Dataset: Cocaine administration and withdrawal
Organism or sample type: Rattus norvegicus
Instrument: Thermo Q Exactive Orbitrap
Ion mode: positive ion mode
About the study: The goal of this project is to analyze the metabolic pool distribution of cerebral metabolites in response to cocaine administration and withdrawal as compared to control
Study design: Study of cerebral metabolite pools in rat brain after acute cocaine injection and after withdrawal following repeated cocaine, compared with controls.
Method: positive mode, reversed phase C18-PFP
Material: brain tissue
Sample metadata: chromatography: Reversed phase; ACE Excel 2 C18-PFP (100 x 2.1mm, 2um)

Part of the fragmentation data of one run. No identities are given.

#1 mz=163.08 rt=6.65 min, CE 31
[
	89.15;24
	101.15;5
	107.06;82
	117.08;15
	118.02;20
	119.07;6
	129.97;9
	131.06;21
	131.95;100
	133.94;62
	135.06;5
	144.01;6
	145.05;22
	150.01;6
]

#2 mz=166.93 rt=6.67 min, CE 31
[
	107.24;7
	120.15;45
	121.18;51
	123.19;12
	125.14;6
	134.02;14
	134.94;100
	136.04;8
	138.10;23
	139.07;26
	147.96;16
	149.04;58
	150.01;6
	152.91;6
]

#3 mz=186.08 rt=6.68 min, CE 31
[
	104.11;11
	110.10;90
	120.04;11
	123.17;17
	139.15;20
	140.11;13
	142.83;22
	151.18;13
	154.02;17
	157.11;28
	167.08;100
	168.15;68
	169.06;85
	170.04;97
]

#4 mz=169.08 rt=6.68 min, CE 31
[
	107.12;6
	109.23;5
	123.12;17
	136.99;13
	140.31;6
	141.19;46
	150.22;11
	151.09;100
	152.09;6
]

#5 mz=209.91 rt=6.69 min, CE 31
[
	139.05;7
	162.99;11
	164.09;7
	167.12;6
	177.89;100
	192.10;5
]

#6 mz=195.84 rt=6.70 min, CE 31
[
	163.95;100
]

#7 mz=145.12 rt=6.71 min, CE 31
[
	85.09;49
	99.16;25
	127.01;100
]

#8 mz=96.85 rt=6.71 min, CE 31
[
	69.17;9
	79.10;100
]

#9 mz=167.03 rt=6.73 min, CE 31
[
	105.17;9
	107.09;11
	120.09;69
	121.18;80
	123.09;23
	124.12;11
	125.17;9
	134.06;11
	134.99;100
	138.10;28
	139.09;44
	148.16;23
	149.06;81
	150.08;15
]

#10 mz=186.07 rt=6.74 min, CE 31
[
	104.16;12
	110.08;82
	120.10;11
	123.13;12
	139.14;18
	140.12;12
	143.15;16
	151.12;12
	154.08;11
	157.12;23
	167.07;99
	168.07;44
	169.02;77
	170.00;100
]

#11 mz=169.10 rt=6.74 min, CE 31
[
	107.10;8
	109.19;8
	123.23;17
	137.11;8
	140.15;7
	141.11;54
	150.35;17
	151.12;100
	152.10;8
]

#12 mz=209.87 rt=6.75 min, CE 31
[
	139.03;8
	162.99;14
	164.00;7
	167.07;7
	177.92;100
	192.05;5
]

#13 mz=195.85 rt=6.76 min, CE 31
[
	163.95;100
]

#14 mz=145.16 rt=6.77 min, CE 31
[
	85.12;47
	99.09;23
	127.02;100
]

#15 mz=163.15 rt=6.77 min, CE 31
[
	89.16;17
	101.10;5
	107.14;60
	117.09;12
	118.07;23
	119.01;6
	129.96;5
	131.00;10
	131.96;100
	133.92;60
	135.07;5
	145.07;15
	145.99;5
	150.03;6
]

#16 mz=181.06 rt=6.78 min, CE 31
[
	133.14;57
	134.16;92
	135.12;24
	148.98;100
	152.11;9
	162.05;10
	163.07;21
]

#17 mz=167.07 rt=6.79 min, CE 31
[
	105.18;8
	107.16;10
	120.06;61
	121.10;83
	123.17;13
	124.16;10
	125.20;16
	134.08;9
	135.01;56
	138.15;27
	139.17;38
	148.05;27
	149.04;100
	150.18;12
]

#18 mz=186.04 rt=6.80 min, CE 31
[
	110.08;69
	111.12;9
	120.05;12
	123.25;14
	126.12;10
	139.14;17
	140.10;12
	142.86;19
	151.16;10
	157.11;20
	167.05;84
	168.10;51
	169.05;81
	170.01;100
]

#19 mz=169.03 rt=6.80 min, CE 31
[
	107.08;8
	109.11;6
	123.19;14
	137.08;7
	140.20;6
	141.17;52
	150.22;15
	151.07;100
	152.07;7
]

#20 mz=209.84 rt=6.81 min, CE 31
[
	139.06;10
	163.03;16
	164.07;6
	167.06;10
	177.92;100
	191.03;4
	192.02;6
]

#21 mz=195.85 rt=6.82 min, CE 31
[
	163.89;100
	177.06;4
	178.04;5
]

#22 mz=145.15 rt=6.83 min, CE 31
[
	85.12;50
	99.10;23
	127.02;100
]

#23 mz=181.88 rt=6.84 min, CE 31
[
	133.15;50
	134.15;100
	135.11;43
	136.06;6
	148.98;36
	154.08;10
	163.11;10
	164.08;12
]

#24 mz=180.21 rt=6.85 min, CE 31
[
	132.07;5
	133.15;69
	134.14;100
	135.10;21
	150.93;22
	152.14;20
	161.02;8
	162.11;33
	163.10;69
]

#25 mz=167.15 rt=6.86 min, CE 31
[
	105.13;13
	107.09;8
	120.06;54
	121.18;87
	122.17;10
	123.11;13
	125.19;10
	134.98;33
	138.09;25
	139.06;35
	140.12;8
	148.17;15
	149.06;100
	150.01;17
]

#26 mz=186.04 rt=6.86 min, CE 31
[
	95.04;10
	104.13;10
	110.15;70
	120.03;13
	123.24;15
	139.12;16
	140.12;9
	143.09;16
	151.15;11
	157.11;19
	167.08;92
	168.14;49
	169.08;66
	170.02;100
]

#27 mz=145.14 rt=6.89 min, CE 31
[
	85.14;51
	99.11;24
	127.03;100
]

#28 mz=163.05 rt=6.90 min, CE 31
[
	89.07;28
	101.15;7
	107.08;100
	117.10;19
	118.02;11
	119.07;7
	129.98;5
	131.00;6
	131.98;55
	133.93;34
	134.99;6
	144.11;9
	145.06;21
	146.07;8
]

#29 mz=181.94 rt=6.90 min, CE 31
[
	133.17;51
	134.16;100
	135.12;42
	136.11;5
	148.97;12
	154.09;10
	163.08;9
	164.03;19
]

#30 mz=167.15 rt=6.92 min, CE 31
[
	105.03;10
	107.18;12
	109.08;10
	120.16;64
	121.10;100
	123.10;19
	124.13;10
	134.96;18
	138.11;27
	139.16;41
	140.15;10
	148.15;23
	149.06;98
	150.06;22
]

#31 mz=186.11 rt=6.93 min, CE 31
[
	95.08;8
	104.10;12
	110.12;55
	120.10;12
	123.19;13
	139.11;16
	140.10;10
	142.97;19
	151.06;8
	157.04;18
	167.05;68
	168.22;50
	169.10;61
	170.05;100
]

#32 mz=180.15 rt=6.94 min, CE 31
[
	132.14;8
	133.10;88
	134.12;100
	135.20;26
	137.21;4
	145.16;5
	147.04;4
	151.00;43
	152.07;31
	153.08;4
	161.18;15
	162.11;53
	163.06;93
]

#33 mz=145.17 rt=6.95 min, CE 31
[
	85.12;50
	99.10;23
	127.05;100
]

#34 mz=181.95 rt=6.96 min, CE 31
[
	133.10;45
	134.10;100
	135.12;39
	136.10;6
	154.17;10
	163.16;9
	164.03;21
]

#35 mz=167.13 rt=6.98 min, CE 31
[
	105.02;9
	107.16;11
	120.11;58
	121.15;100
	123.08;17
	124.04;12
	125.20;11
	135.10;10
	138.19;23
	139.19;36
	140.10;8
	148.06;17
	149.06;99
	150.15;18
]

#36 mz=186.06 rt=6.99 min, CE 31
[
	95.11;9
	104.07;10
	110.06;55
	120.03;13
	123.26;9
	139.09;15
	140.13;10
	143.02;15
	151.17;9
	157.11;15
	167.04;62
	168.16;41
	169.08;65
	170.10;100
]

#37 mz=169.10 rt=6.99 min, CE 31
[
	107.09;6
	109.12;9
	123.24;15
	140.28;7
	141.20;51
	150.37;19
	151.09;100
	152.06;6
]

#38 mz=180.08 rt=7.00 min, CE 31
[
	105.15;5
	132.06;8
	133.09;65
	134.15;66
	135.18;17
	145.12;7
	146.96;7
	147.93;5
	150.94;52
	152.08;34
	161.01;17
	162.06;71
	163.07;100
]

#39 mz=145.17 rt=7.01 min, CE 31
[
	85.11;52
	99.09;21
	127.03;100
]

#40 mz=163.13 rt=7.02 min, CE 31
[
	89.07;25
	101.20;7
	105.06;6
	107.06;100
	117.07;20
	118.01;8
	119.10;10
	131.11;6
	131.97;29
	133.98;17
	135.09;9
	144.09;7
	145.09;28
	146.00;33
]

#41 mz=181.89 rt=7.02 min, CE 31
[
	133.13;50
	134.14;100
	135.10;41
	136.20;6
	154.14;9
	163.08;12
	163.98;28
]

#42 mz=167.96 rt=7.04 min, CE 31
[
	107.15;8
	109.14;4
	121.11;45
	122.18;19
	123.11;11
	124.12;5
	125.09;9
	126.06;5
	139.08;27
	140.08;24
	149.16;59
	149.99;100
	151.17;25
]

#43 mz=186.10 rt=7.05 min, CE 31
[
	95.09;9
	104.10;9
	110.09;45
	120.07;9
	123.18;9
	139.14;12
	140.23;9
	142.91;17
	151.08;11
	157.12;16
	167.09;56
	168.22;38
	169.07;43
	170.00;100
]

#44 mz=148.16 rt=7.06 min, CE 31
[
	88.13;5
	101.13;11
	102.12;44
	121.05;9
	129.08;44
	130.07;100
	131.13;5
]

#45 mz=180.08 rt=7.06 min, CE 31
[
	105.07;4
	132.02;7
	133.11;64
	134.16;58
	135.12;13
	145.09;6
	150.92;42
	152.08;29
	160.96;16
	162.05;74
	163.06;100
]

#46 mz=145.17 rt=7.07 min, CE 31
[
	85.14;65
	99.10;23
	127.04;100
]

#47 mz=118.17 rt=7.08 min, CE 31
[
	58.21;4
	72.07;100
	75.06;13
	76.13;4
	90.12;12
	99.14;9
	100.06;36
	101.11;8
	118.14;8
]

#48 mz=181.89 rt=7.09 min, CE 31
[
	133.16;44
	134.12;100
	135.12;40
	136.10;6
	153.14;4
	154.10;10
	162.07;4
	163.23;13
	163.99;25
]

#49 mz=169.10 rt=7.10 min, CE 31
[
	107.19;7
	109.15;10
	123.14;16
	140.06;8
	141.17;56
	150.26;12
	151.11;100
	152.15;6
]

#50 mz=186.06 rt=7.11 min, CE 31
[
	77.12;7
	95.12;10
	104.16;10
	110.06;55
	120.07;13
	123.15;10
	139.12;17
	140.12;10
	142.91;21
	157.09;19
	167.08;71
	168.19;51
	169.11;53
	170.09;100
]

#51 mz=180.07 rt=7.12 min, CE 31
[
	132.18;6
	133.10;52
	134.14;50
	135.18;13
	145.05;6
	150.97;33
	152.15;26
	161.26;18
	162.03;59
	163.14;100
]

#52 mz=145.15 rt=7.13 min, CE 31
[
	85.12;60
	86.10;4
	99.08;23
	127.04;100
]

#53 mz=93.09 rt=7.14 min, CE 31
[
	57.14;10
	75.16;100
]

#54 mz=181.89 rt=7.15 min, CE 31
[
	133.16;50
	134.13;100
	135.12;41
	136.16;6
	154.07;11
	163.23;14
	163.97;29
]

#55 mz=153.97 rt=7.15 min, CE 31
[
	93.10;6
	95.10;10
	107.12;10
	109.23;18
	121.11;6
	125.06;7
	135.09;46
	135.98;100
]

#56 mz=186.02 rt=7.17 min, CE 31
[
	94.98;9
	104.13;10
	110.08;46
	120.07;12
	123.20;8
	139.08;14
	140.12;8
	143.01;21
	151.15;8
	157.10;17
	167.08;64
	168.19;37
	169.07;37
	170.09;100
]

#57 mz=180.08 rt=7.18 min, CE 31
[
	105.11;5
	132.10;10
	133.10;64
	134.12;69
	135.10;17
	145.11;5
	150.96;37
	152.09;33
	161.04;15
	162.08;72
	163.05;100
]

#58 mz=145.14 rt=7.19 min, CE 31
[
	85.10;66
	99.15;21
	127.02;100
]

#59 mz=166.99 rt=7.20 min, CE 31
[
	105.13;9
	107.12;15
	109.13;7
	120.07;85
	121.13;100
	122.21;8
	123.11;18
	124.16;9
	125.15;11
	138.01;28
	139.09;42
	148.14;32
	149.06;85
	150.13;13
]

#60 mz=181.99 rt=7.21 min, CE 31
[
	133.19;51
	134.13;100
	135.14;42
	136.12;7
	154.17;10
	163.25;12
	163.99;37
]

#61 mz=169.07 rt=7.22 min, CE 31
[
	107.15;8
	109.16;9
	123.20;16
	140.20;7
	141.13;47
	150.21;15
	151.10;100
	152.10;7
]

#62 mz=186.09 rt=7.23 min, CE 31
[
	95.08;10
	104.02;14
	110.11;47
	119.99;11
	123.26;14
	139.14;14
	140.19;9
	142.89;21
	151.16;9
	157.07;16
	167.11;68
	168.26;40
	169.11;58
	170.03;100
]

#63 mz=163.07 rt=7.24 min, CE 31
[
	89.18;26
	101.23;4
	107.11;100
	117.07;20
	119.02;6
	132.00;8
	134.01;5
	135.05;6
	144.03;10
	145.10;23
	146.03;23
]

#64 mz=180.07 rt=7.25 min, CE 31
[
	105.15;4
	132.32;12
	133.11;67
	134.16;71
	135.14;16
	137.10;6
	145.06;5
	150.96;41
	152.15;32
	161.17;20
	162.03;64
	163.07;100
	164.92;5
]

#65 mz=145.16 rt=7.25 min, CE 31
[
	85.11;74
	86.20;5
	99.03;24
	127.02;100
]

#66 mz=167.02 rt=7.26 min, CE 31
[
	95.08;5
	105.16;7
	107.18;12
	120.11;81
	121.09;100
	123.24;14
	124.11;9
	125.06;15
	136.17;5
	138.13;33
	139.08;30
	148.17;32
	149.06;88
	150.06;11
]

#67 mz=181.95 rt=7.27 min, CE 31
[
	133.18;47
	134.14;100
	135.11;36
	136.20;6
	154.15;12
	163.25;14
	163.97;33
]

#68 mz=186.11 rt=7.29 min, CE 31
[
	77.13;7
	95.12;9
	104.14;9
	110.07;47
	120.10;14
	123.14;12
	139.13;16
	140.10;8
	142.96;20
	157.15;11
	167.11;64
	168.08;32
	169.03;55
	169.99;100
]

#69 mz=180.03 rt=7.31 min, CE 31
[
	132.12;8
	133.11;57
	134.17;41
	135.18;10
	137.15;5
	145.14;4
	150.93;41
	152.10;26
	161.08;20
	162.03;60
	163.09;100
]

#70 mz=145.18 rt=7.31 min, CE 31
[
	85.14;79
	86.19;6
	99.09;21
	103.16;5
	127.03;100
]

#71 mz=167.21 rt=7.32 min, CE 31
[
	105.07;10
	107.17;13
	120.18;45
	121.13;100
	122.22;9
	123.09;17
	124.13;8
	125.19;17
	138.27;17
	139.10;41
	140.20;14
	148.43;13
	149.09;82
	150.06;31
]

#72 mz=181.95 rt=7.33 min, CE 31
[
	133.18;51
	134.13;100
	135.12;39
	136.10;6
	154.14;9
	163.23;15
	163.98;35
]

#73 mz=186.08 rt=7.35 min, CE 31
[
	95.12;8
	104.01;9
	110.09;50
	120.03;13
	123.14;12
	139.17;15
	140.17;7
	142.95;20
	151.09;10
	157.11;14
	167.12;64
	168.26;42
	169.06;44
	169.98;100
]

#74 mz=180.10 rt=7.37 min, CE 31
[
	132.16;7
	133.15;58
	134.15;62
	135.13;16
	150.99;27
	152.10;24
	161.18;16
	162.05;56
	163.04;100
]

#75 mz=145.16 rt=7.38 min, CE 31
[
	85.11;94
	86.12;6
	99.07;20
	103.11;5
	127.03;100
]

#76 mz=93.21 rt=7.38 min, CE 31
[
	57.18;10
	75.12;100
]

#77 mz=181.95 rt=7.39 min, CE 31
[
	133.16;48
	134.15;100
	135.12;40
	136.18;7
	153.11;4
	154.07;11
	161.99;4
	163.21;12
	164.00;28
]

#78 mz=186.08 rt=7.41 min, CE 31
[
	95.10;9
	104.09;9
	110.10;50
	120.07;12
	123.24;11
	139.12;15
	140.14;7
	143.00;18
	151.14;10
	157.06;17
	167.08;71
	168.19;40
	169.08;51
	170.07;100
]

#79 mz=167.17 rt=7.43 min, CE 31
[
	105.00;11
	107.13;13
	109.11;8
	120.17;49
	121.10;100
	123.07;16
	124.20;7
	125.22;14
	138.16;19
	139.15;48
	140.12;10
	148.19;10
	149.06;76
	150.11;16
]

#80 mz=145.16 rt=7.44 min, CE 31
[
	85.13;100
	86.15;6
	99.09;18
	103.19;5
	127.06;95
]

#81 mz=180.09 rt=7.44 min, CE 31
[
	105.09;5
	132.33;10
	133.12;60
	134.14;62
	135.11;15
	145.10;8
	146.95;5
	151.00;28
	152.13;31
	161.15;18
	162.09;55
	163.13;100
	165.14;4
]

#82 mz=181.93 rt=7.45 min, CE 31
[
	133.15;47
	134.15;100
	135.11;43
	136.13;6
	154.09;9
	162.08;4
	163.09;10
	164.01;24
]

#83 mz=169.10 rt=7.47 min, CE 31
[
	107.15;7
	109.15;7
	123.18;17
	140.26;7
	141.12;52
	150.19;15
	151.11;100
	152.14;6
]

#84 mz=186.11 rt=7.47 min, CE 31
[
	95.06;11
	104.07;10
	110.09;55
	120.08;12
	123.14;12
	139.12;15
	140.12;10
	142.98;21
	151.15;10
	157.10;17
	167.08;57
	168.22;40
	169.10;57
	170.10;100
]

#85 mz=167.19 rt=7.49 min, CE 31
[
	105.12;12
	107.07;13
	120.14;61
	121.11;100
	123.14;16
	124.14;9
	125.19;10
	135.02;9
	138.15;22
	139.07;41
	140.10;9
	148.27;21
	149.10;77
	150.12;19
]

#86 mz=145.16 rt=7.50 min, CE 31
[
	85.13;100
	86.18;7
	99.12;13
	103.18;6
	127.05;84
]
